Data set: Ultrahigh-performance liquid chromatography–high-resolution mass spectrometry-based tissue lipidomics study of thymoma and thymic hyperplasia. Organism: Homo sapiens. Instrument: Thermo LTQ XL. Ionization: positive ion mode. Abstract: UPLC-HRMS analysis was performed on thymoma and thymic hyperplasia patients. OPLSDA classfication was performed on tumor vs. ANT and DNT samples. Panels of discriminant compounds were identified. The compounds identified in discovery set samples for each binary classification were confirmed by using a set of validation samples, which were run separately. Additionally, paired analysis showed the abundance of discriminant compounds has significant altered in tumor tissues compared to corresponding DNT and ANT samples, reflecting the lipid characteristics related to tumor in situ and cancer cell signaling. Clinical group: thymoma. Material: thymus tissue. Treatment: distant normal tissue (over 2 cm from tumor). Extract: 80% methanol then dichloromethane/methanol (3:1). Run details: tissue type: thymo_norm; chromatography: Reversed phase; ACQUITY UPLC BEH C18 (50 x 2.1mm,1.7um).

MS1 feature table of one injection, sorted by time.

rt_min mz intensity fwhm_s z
0.85 524.272 2.6e4 6 -
0.85 590.423 2.3e4 6 -
0.85 308.279 2.1e4 5 -
0.85 570.353 2.1e4 6 1
0.85 1045.623 1.5e4 5 -
0.85 369.347 1.4e4 9 -
0.85 130.086 1.2e4 6 -
0.85 390.320 1.2e4 6 -
0.85 125.575 1.1e4 6 -
0.85 820.595 6.3e3 5 -
0.86 1021.621 3.8e4 5 1
0.86 997.622 2.8e4 5 1
0.86 379.247 2.6e4 5 -
0.86 546.397 2.6e4 6 1
0.86 572.254 1.8e4 7 1
0.86 1029.588 1.6e4 5 1
0.86 599.406 1.1e4 9 1
0.86 146.165 9.7e3 7 -
0.86 530.283 6.4e3 8 -
0.86 223.063 4.6e3 10 -
0.86 332.279 4.5e3 4 -
0.86 388.393 4.2e3 6 -
0.88 477.353 3.8e4 6 1
0.88 444.403 3.4e4 5 -
0.88 350.305 3.2e4 7 -
0.88 432.294 2.1e4 5 -
0.88 502.256 1.5e4 7 -
0.88 502.249 1.3e4 6 -
0.88 776.569 1.1e4 5 -
0.88 119.574 1.0e4 6 -
0.88 337.273 8.2e3 4 -
0.88 484.278 7.7e3 8 -
0.88 618.005 6.9e3 13 -
0.88 315.310 4.4e3 7 -
0.88 1142.263 4.3e3 15 -
0.88 283.018 3.7e3 30 -
0.90 546.353 6.2e4 6 1
0.90 523.244 4.4e4 5 1
0.90 1004.618 2.7e4 3 -
0.90 384.346 2.7e4 21 -
0.90 548.254 2.2e4 8 1
0.90 688.517 2.0e4 6 1
0.90 732.543 1.7e4 7 -
0.90 198.736 1.3e4 8 -
0.90 458.346 1.2e4 5 -
0.90 594.470 1.2e4 7 -
0.90 566.439 1.0e4 6 -
0.90 794.944 1.0e4 17 -
0.90 962.569 7.8e3 4 -
0.90 520.257 5.5e3 6 -
0.90 241.410 5.3e3 7 -
0.90 548.299 5.1e3 4 -
0.90 190.744 3.4e3 6 -
0.91 814.615 3.2e4 5 -
0.91 524.297 3.1e4 6 1
0.91 644.491 2.6e4 6 1
0.91 558.376 2.3e4 5 -
0.91 702.532 1.3e4 6 -
0.91 986.596 1.2e4 4 -
0.91 531.363 1.1e4 6 -
0.91 973.621 1.1e4 6 -
0.91 770.590 9.4e3 4 -
0.91 507.269 9.1e3 6 -
0.91 429.171 8.8e3 13 -
0.91 478.222 8.2e3 5 -
0.91 478.355 8.1e3 5 -
0.91 838.615 7.7e3 4 -
0.91 965.631 7.1e3 13 -
0.91 466.292 5.4e3 6 -
0.93 556.440 5.8e4 5 1
0.93 600.465 4.4e4 5 1
0.93 198.739 1.5e4 10 -
0.93 445.116 9.0e3 6 -
0.93 746.558 8.2e3 6 -
0.93 320.258 7.7e3 4 -
0.93 841.633 7.3e3 4 -
0.94 429.403 3.0e4 23 -
0.94 674.460 2.5e4 5 1
0.94 312.326 2.5e4 8 1
0.94 371.362 2.4e4 11 1
0.94 572.368 2.3e4 6 1
0.94 980.618 1.8e4 4 1
0.94 427.351 1.8e4 5 1
0.94 427.424 1.7e4 6 -
0.94 1006.633 1.6e4 4 -
0.94 526.407 1.3e4 5 -
0.94 581.396 1.2e4 6 1
0.94 412.376 9.4e3 5 -
0.94 681.646 8.5e3 5 -
0.94 999.640 7.6e3 5 -
0.94 784.568 6.5e3 6 -
0.94 982.591 5.9e3 10 -
0.96 353.352 4.3e4 6 -
0.96 425.408 2.8e4 6 1
0.96 374.302 2.4e4 6 -
0.96 344.315 2.1e4 6 -
0.96 376.317 1.5e4 6 -
0.96 658.507 1.5e4 7 -
0.96 278.248 1.3e4 6 -
0.96 1007.606 1.1e4 6 1
